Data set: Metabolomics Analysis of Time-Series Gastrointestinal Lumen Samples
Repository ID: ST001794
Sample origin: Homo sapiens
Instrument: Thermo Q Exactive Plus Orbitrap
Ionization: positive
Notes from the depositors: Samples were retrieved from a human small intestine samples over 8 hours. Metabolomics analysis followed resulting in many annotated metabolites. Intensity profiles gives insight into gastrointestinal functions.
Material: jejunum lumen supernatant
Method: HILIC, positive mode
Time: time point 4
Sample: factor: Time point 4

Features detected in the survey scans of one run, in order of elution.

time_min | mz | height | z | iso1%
7.31 | 69.0701 | 3.3e5 | - | -
7.31 | 385.0903 | 2.6e5 | - | -
7.32 | 141.1588 | 1.2e6 | - | -
7.32 | 95.1531 | 5.2e5 | - | -
7.32 | 369.1167 | 4.4e5 | - | -
7.32 | 244.0802 | 2.3e5 | - | -
7.33 | 115.0869 | 8.1e5 | - | -
7.33 | 399.2613 | 2.5e5 | - | -
7.34 | 586.3364 | 1.1e6 | 1 | 33
7.34 | 322.0559 | 3.7e5 | - | -
7.34 | 608.3182 | 2.7e5 | - | -
7.34 | 115.1233 | 1.5e6 | 1 | 9
7.34 | 284.0998 | 1.1e6 | 1 | 13
7.34 | 456.2828 | 8.2e5 | 1 | 21
7.34 | 478.2647 | 4.9e5 | - | -
7.34 | 152.0571 | 4.8e5 | - | -
7.34 | 214.0349 | 4.7e5 | - | -
7.34 | 306.0817 | 4.3e5 | - | -
7.34 | 238.1080 | 3.5e5 | - | -
7.35 | 88.0759 | 2.3e6 | - | -
7.35 | 514.3244 | 3.3e5 | 1 | 32
7.37 | 113.1076 | 2.5e6 | - | -
7.37 | 144.1023 | 1.7e6 | 1 | 8
7.37 | 62.0604 | 1.7e6 | - | -
7.37 | 74.0853 | 3.4e5 | - | -
7.38 | 396.2140 | 2.7e5 | - | -
7.39 | 88.0759 | 2.3e6 | - | -
7.39 | 237.1241 | 1.5e6 | 1 | 14
7.39 | 479.2989 | 8.7e5 | 1 | 23
7.39 | 224.1136 | 7.5e5 | - | -
7.39 | 129.1216 | 7.4e5 | - | -
7.39 | 246.0956 | 7.0e5 | - | -
7.39 | 249.1277 | 3.2e5 | - | -
7.40 | 118.0654 | 1.9e6 | - | -
7.40 | 281.1504 | 1.7e6 | 1 | 16
7.40 | 88.1123 | 6.6e5 | - | -
7.40 | 276.1349 | 2.7e5 | - | -
7.40 | 303.1326 | 2.2e5 | - | -
7.41 | 115.1233 | 1.6e6 | - | -
7.41 | 112.0952 | 4.1e5 | - | -
7.41 | 129.1217 | 2.2e6 | 1 | 7
7.44 | 118.0654 | 1.8e6 | - | -
7.44 | 214.1476 | 5.1e5 | - | -
7.45 | 102.1280 | 1.4e6 | - | -
7.45 | 240.1239 | 5.0e5 | 1 | 13
7.45 | 72.0810 | 7.5e5 | - | -
7.45 | 220.0975 | 3.9e5 | 1 | 19
7.45 | 260.1519 | 2.2e5 | - | -
7.48 | 214.1449 | 4.2e5 | - | -
7.48 | 332.2189 | 2.8e5 | - | -
7.48 | 352.1876 | 1.1e6 | 1 | 19
7.48 | 374.1696 | 6.9e5 | 1 | 19
7.48 | 366.1558 | 3.6e5 | 1 | 18
7.48 | 172.1084 | 3.4e5 | - | -
7.49 | 217.1552 | 1.5e6 | 1 | 13
7.49 | 239.1372 | 3.3e5 | - | -
7.50 | 75.0999 | 1.9e6 | 1 | 2
7.50 | 115.1233 | 1.6e6 | - | -
7.50 | 347.0958 | 2.4e5 | - | -
7.51 | 282.1206 | 7.8e5 | 1 | 14
7.52 | 244.1123 | 3.5e5 | - | -
7.53 | 276.1351 | 6.6e5 | - | -
7.53 | 295.1662 | 5.5e5 | - | -
7.54 | 133.0321 | 8.8e5 | - | -
7.54 | 104.0531 | 2.8e5 | - | -
7.54 | 529.2956 | 2.6e5 | - | -
7.54 | 194.0229 | 2.5e5 | - | -
7.55 | 118.0654 | 1.7e6 | - | -
7.55 | 182.0793 | 7.3e5 | - | -
7.55 | 298.1162 | 2.7e5 | - | -
7.55 | 196.1087 | 2.7e5 | - | -
7.55 | 116.0474 | 2.4e5 | - | -
7.55 | 176.0114 | 2.2e5 | - | -
7.55 | 114.0917 | 6.5e5 | - | -
7.55 | 141.0823 | 5.4e5 | - | -
7.55 | 157.1028 | 4.1e5 | - | -
7.55 | 112.1033 | 2.8e5 | - | -
7.56 | 214.0322 | 5.1e5 | - | -
7.56 | 87.0919 | 2.9e5 | - | -
7.58 | 259.1062 | 8.5e5 | - | -
7.58 | 267.1348 | 6.3e5 | 1 | 15
7.58 | 446.2619 | 4.9e5 | 1 | 28
7.58 | 106.0865 | 4.7e5 | - | -
7.58 | 407.1171 | 3.9e5 | - | -
7.58 | 203.0011 | 2.9e5 | - | -
7.58 | 468.2441 | 2.9e5 | - | -
7.58 | 289.1167 | 2.4e5 | - | -
7.58 | 237.1241 | 2.6e6 | 1 | 12
7.59 | 433.2379 | 4.7e5 | - | -
7.60 | 102.1280 | 1.4e6 | - | -
7.60 | 214.1449 | 4.2e5 | - | -
7.60 | 411.2224 | 3.3e5 | - | -
7.60 | 74.1077 | 2.8e5 | - | -
7.61 | 389.2404 | 4.9e5 | 1 | 18
7.62 | 311.1223 | 5.4e5 | - | -
7.62 | 221.0254 | 2.5e5 | - | -
7.62 | 70.0654 | 1.1e6 | - | -
7.62 | 236.1500 | 1.0e6 | 1 | 11
7.62 | 244.0800 | 4.3e5 | - | -
7.62 | 255.0982 | 3.2e5 | - | -
7.63 | 187.1083 | 5.8e5 | - | -
7.64 | 281.1505 | 6.0e5 | - | -
7.65 | 306.1458 | 3.6e5 | - | -
7.65 | 288.1926 | 3.8e5 | - | -
7.66 | 223.1083 | 1.8e6 | 1 | 11
7.66 | 203.0643 | 9.4e5 | - | -
7.66 | 524.2460 | 5.1e5 | 2 | 49
7.66 | 120.0811 | 2.6e5 | - | -
7.66 | 214.0293 | 2.2e5 | - | -
7.66 | 245.0903 | 2.2e5 | - | -
7.67 | 194.1182 | 1.8e6 | - | -
7.67 | 414.0466 | 7.3e5 | - | -
7.67 | 324.0146 | 3.0e5 | - | -
7.68 | 359.2297 | 6.1e5 | - | -
7.69 | 70.0654 | 1.7e6 | - | -
7.69 | 267.1348 | 6.6e5 | - | -
7.69 | 300.1927 | 2.5e5 | - | -
7.69 | 282.9966 | 2.4e5 | - | -
7.70 | 102.1280 | 1.3e6 | 1 | 11
7.70 | 195.1228 | 2.7e5 | - | -
7.70 | 85.0286 | 7.4e5 | - | -
7.70 | 127.0393 | 4.0e5 | - | -
7.71 | 246.0956 | 9.9e5 | - | -
7.71 | 114.0917 | 6.7e5 | - | -
7.72 | 79.0214 | 2.6e5 | - | -
7.73 | 115.1233 | 1.8e6 | - | -
7.73 | 70.0654 | 1.8e6 | - | -
7.73 | 72.0810 | 9.7e5 | - | -
7.73 | 88.1123 | 8.1e5 | - | -
7.73 | 180.0871 | 2.0e6 | - | -
7.73 | 116.1073 | 1.3e6 | - | -
7.73 | 141.1390 | 9.4e5 | - | -
7.73 | 198.0979 | 9.0e5 | - | -
7.73 | 203.0621 | 9.0e5 | - | -
7.73 | 145.0500 | 6.1e5 | - | -
7.73 | 274.1769 | 5.4e5 | 1 | 8
7.73 | 296.1590 | 2.9e5 | - | -
7.73 | 118.1229 | 2.2e5 | - | -
7.75 | 203.0708 | 2.4e5 | - | -
7.76 | 203.1396 | 1.8e6 | 1 | 9
7.76 | 180.0497 | 1.2e6 | - | -
7.76 | 158.0677 | 5.6e5 | - | -
7.76 | 202.0693 | 5.2e5 | - | -
7.76 | 305.0853 | 4.2e5 | - | -
7.76 | 225.1216 | 3.6e5 | - | -
7.76 | 291.1059 | 3.3e5 | - | -
7.76 | 255.1322 | 3.0e5 | - | -
7.76 | 70.0654 | 2.0e6 | - | -
7.76 | 233.1502 | 8.7e5 | - | -
7.77 | 75.1000 | 2.4e6 | - | -
7.77 | 102.1280 | 1.4e6 | - | -
7.77 | 226.0457 | 6.8e5 | - | -
7.78 | 80.1311 | 6.2e5 | - | -
7.78 | 214.1452 | 3.5e5 | - | -
7.79 | 116.0709 | 1.6e6 | - | -
7.80 | 215.1396 | 1.2e6 | 1 | 11
7.80 | 136.0761 | 2.4e5 | - | -
7.80 | 146.0928 | 3.5e5 | - | -
7.81 | 182.0819 | 1.8e6 | - | -
7.81 | 158.9645 | 1.7e6 | - | -
7.81 | 205.0137 | 4.0e5 | - | -
7.81 | 260.1614 | 3.6e5 | - | -
7.82 | 165.0552 | 2.3e5 | - | -
7.83 | 116.0709 | 2.4e6 | 1 | 5
7.83 | 122.1086 | 1.3e6 | - | -
7.83 | 189.1239 | 1.2e6 | - | -
7.83 | 77.1092 | 8.1e5 | - | -
7.83 | 104.0709 | 2.9e5 | - | -
7.84 | 102.1280 | 1.3e6 | - | -
7.84 | 233.0881 | 2.4e5 | - | -
7.84 | 359.0916 | 2.2e5 | - | -
7.85 | 72.0810 | 1.8e6 | - | -
7.85 | 167.0789 | 6.0e5 | - | -
7.86 | 77.0388 | 1.2e6 | - | -
7.86 | 214.1480 | 5.2e5 | - | -
7.86 | 241.1554 | 5.0e5 | - | -
7.86 | 124.1183 | 4.4e5 | - | -
7.86 | 146.1180 | 3.5e5 | - | -
7.86 | 86.0966 | 2.3e5 | - | -
7.87 | 430.9149 | 2.2e6 | 1 | 7
7.87 | 294.9398 | 2.1e6 | 1 | 3
7.87 | 170.1008 | 1.9e6 | 1 | 8
7.87 | 162.0506 | 1.4e6 | - | -
7.87 | 205.0599 | 9.0e5 | - | -
7.87 | 295.0385 | 8.4e5 | - | -
7.87 | 246.1457 | 7.6e5 | 1 | 7
7.87 | 140.0686 | 6.9e5 | - | -
7.87 | 205.1214 | 5.7e5 | - | -
7.87 | 268.1277 | 3.9e5 | - | -
7.87 | 838.8403 | 3.6e5 | - | -
7.87 | 211.1058 | 3.3e5 | - | -
7.87 | 220.1679 | 3.1e5 | - | -
7.87 | 238.0885 | 2.5e5 | - | -
7.87 | 304.0599 | 2.3e5 | - | -
7.87 | 64.0161 | 2.2e6 | - | -
7.87 | 273.0565 | 2.1e6 | 1 | 8
7.87 | 498.9024 | 1.4e6 | - | -
7.87 | 566.8904 | 9.8e5 | - | -
7.87 | 634.8782 | 7.9e5 | - | -
7.87 | 702.8652 | 7.4e5 | - | -
